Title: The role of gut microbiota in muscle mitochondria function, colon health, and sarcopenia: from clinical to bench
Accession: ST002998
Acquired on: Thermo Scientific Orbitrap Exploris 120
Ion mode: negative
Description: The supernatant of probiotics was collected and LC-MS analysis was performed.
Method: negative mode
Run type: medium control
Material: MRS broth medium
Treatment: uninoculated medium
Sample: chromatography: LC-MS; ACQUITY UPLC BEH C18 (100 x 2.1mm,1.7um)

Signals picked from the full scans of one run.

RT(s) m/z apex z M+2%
46 293.1 8.9e5 - -
46 81.5 1.6e5 - -
46 469.1 1.4e5 - -
46 354.1 9.1e4 - -
46 450.2 8.2e4 - -
46 72.2 7.8e4 - -
47 287.1 1.1e6 - -
47 716.4 9.1e5 - -
47 349.1 6.0e5 1 -
47 365.1 5.9e5 - -
47 673.4 5.1e5 1 -
47 160.1 3.9e5 - -
47 632.3 3.3e5 - -
47 426.1 2.9e5 - -
47 589.3 1.9e5 - -
47 462.2 1.4e5 - -
47 500.2 1.2e5 - -
47 468.2 2.3e5 - -
47 506.2 1.1e5 - -
47 372.2 8.8e4 - -
49 159.1 1.7e6 - -
49 269.1 1.7e6 - -
49 224.1 1.7e6 - -
49 180.1 1.3e6 - -
49 157.1 1.3e6 - -
49 254.1 1.2e6 - -
49 220.1 8.9e5 - -
49 128.1 8.3e5 - -
49 282.1 8.2e5 - -
49 256.1 7.4e5 - -
49 225.1 6.4e5 - -
49 194.1 5.2e5 - -
49 382.2 5.1e5 - -
49 262.1 4.2e5 - -
49 286.1 3.9e5 - -
49 308.1 2.9e5 - -
49 412.2 2.5e5 - -
49 366.2 1.9e5 - -
49 72.0 1.9e5 - -
49 284.3 1.4e5 - -
49 393.2 1.2e5 - -
49 909.5 1.1e5 - -
49 427.2 1.1e5 - -
49 693.4 1.7e6 1 -
49 172.1 1.4e6 - -
49 127.1 1.2e6 - -
49 151.1 6.6e5 - -
49 294.1 5.7e5 - -
49 140.0 5.4e5 - -
49 676.4 4.1e5 - -
49 265.1 3.5e5 - -
49 315.1 3.2e5 - -
49 390.2 2.7e5 - -
49 105.0 2.4e5 - -
49 633.4 2.1e5 - -
49 81.0 1.8e5 - -
50 256.2 1.9e5 - -
50 77.0 7.4e4 - -
51 760.4 1.1e6 - -
51 229.1 1.1e6 - -
51 206.1 6.7e5 - -
51 717.4 6.6e5 1 -
51 232.0 4.1e5 - -
51 231.2 2.9e5 - -
51 370.2 2.1e5 - -
51 345.1 1.7e5 - -
51 321.1 1.5e5 - -
51 248.1 1.1e5 - -
51 361.1 7.2e4 - -
51 424.1 4.6e4 - -
51 263.1 9.3e5 - -
51 309.1 3.9e5 - -
51 223.1 2.7e5 - -
51 369.1 8.4e4 - -
52 154.0 1.2e6 - -
52 737.4 1.0e6 1 -
52 270.1 7.7e5 - -
52 237.1 3.8e5 - -
52 720.4 3.0e5 - -
52 498.3 2.7e5 - -
52 381.1 1.5e5 - -
52 377.1 6.8e4 - -
53 853.4 3.2e5 1 -
53 823.4 2.5e5 - -
53 395.1 2.4e5 - -
53 435.2 2.7e5 - -
53 328.1 1.8e5 - -
54 217.0 1.1e6 - -
54 283.1 7.7e5 - -
54 297.1 5.7e5 - -
54 897.5 5.4e5 1 -
54 357.1 3.9e5 - -
54 338.1 2.9e5 - -
54 410.2 2.6e5 - -
54 813.4 2.3e5 - -
54 432.2 1.8e5 - -
54 346.1 7.7e4 - -
55 371.2 4.6e5 - -
55 761.4 4.2e5 - -
55 507.2 4.0e5 1 -
